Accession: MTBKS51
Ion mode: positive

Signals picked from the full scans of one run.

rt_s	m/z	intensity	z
973	514.416	6.0e1	-
973	217.101	5.5e1	-
973	584.606	3.9e1	-
973	706.698	3.8e1	-
973	382.333	3.2e1	-
973	517.434	1.5e2	-
973	577.515	1.4e2	-
973	595.492	1.0e2	-
973	525.499	1.0e2	-
973	581.562	9.8e1	-
973	492.439	9.4e1	-
973	471.368	8.9e1	-
973	448.371	8.1e1	-
973	697.582	5.9e1	-
973	716.553	5.6e1	-
973	495.348	4.2e1	-
973	583.594	3.7e1	-
973	704.687	3.6e1	-
973	610.187	3.5e1	-
973	677.479	3.1e1	-
974	549.491	1.5e2	-
974	648.628	1.2e2	-
974	613.516	1.1e2	-
974	511.490	9.9e1	-
974	655.542	9.6e1	-
974	601.505	1.4e2	-
974	363.277	7.7e1	-
974	353.281	7.7e1	-
975	521.461	1.5e2	-
975	423.352	1.5e2	-
975	557.458	1.5e2	-
975	631.523	1.2e2	-
975	636.621	1.2e2	-
975	642.557	1.1e2	-
975	539.521	1.0e2	-
975	625.515	9.3e1	-
975	660.632	8.9e1	-
975	610.616	8.7e1	-
975	337.326	8.0e1	-
975	664.655	8.0e1	-
975	698.585	7.5e1	-
975	419.323	7.4e1	-
975	355.292	7.1e1	-
975	389.283	6.9e1	-
975	412.371	6.7e1	-
975	714.558	6.4e1	-
975	719.559	4.2e1	-
975	542.433	1.4e2	-
975	588.538	1.3e2	-
975	628.541	1.2e2	-
975	452.395	1.2e2	-
975	565.538	1.0e2	-
975	568.477	8.2e1	-
975	146.980	8.0e1	-
975	474.377	8.0e1	-
975	419.330	7.8e1	-
975	564.423	5.9e1	-
975	688.668	5.3e1	-
975	744.584	4.4e1	-
975	788.601	4.1e1	-
975	416.306	3.5e1	-
975	223.986	3.4e1	-
976	457.344	8.6e1	-
976	446.340	7.1e1	-
976	676.652	7.1e1	-
976	564.432	7.0e1	-
976	319.295	6.2e1	-
976	790.586	5.3e1	-
976	406.333	3.1e1	-
976	527.426	1.5e2	-
976	576.532	1.5e2	-
976	519.448	1.4e2	-
976	435.358	1.4e2	-
976	509.464	1.3e2	-
976	422.363	9.2e1	-
976	365.282	8.9e1	-
976	582.485	8.4e1	-
976	500.401	6.2e1	-
976	387.263	5.6e1	-
976	729.586	4.5e1	-
977	618.575	1.4e2	-
977	497.465	9.5e1	-
977	380.319	9.3e1	-
977	627.510	9.2e1	-
977	462.388	8.4e1	-
977	514.408	8.2e1	-
977	712.610	7.0e1	-
977	444.339	4.8e1	-
977	405.323	3.6e1	-
977	755.588	3.5e1	-
977	453.402	1.4e2	-
977	478.416	1.1e2	-
977	624.611	1.1e2	-
977	464.401	1.0e2	-
977	273.164	8.0e1	-
977	660.499	7.1e1	-
977	365.286	6.8e1	-
977	368.301	6.4e1	-
977	649.624	5.9e1	-
977	458.353	5.2e1	-
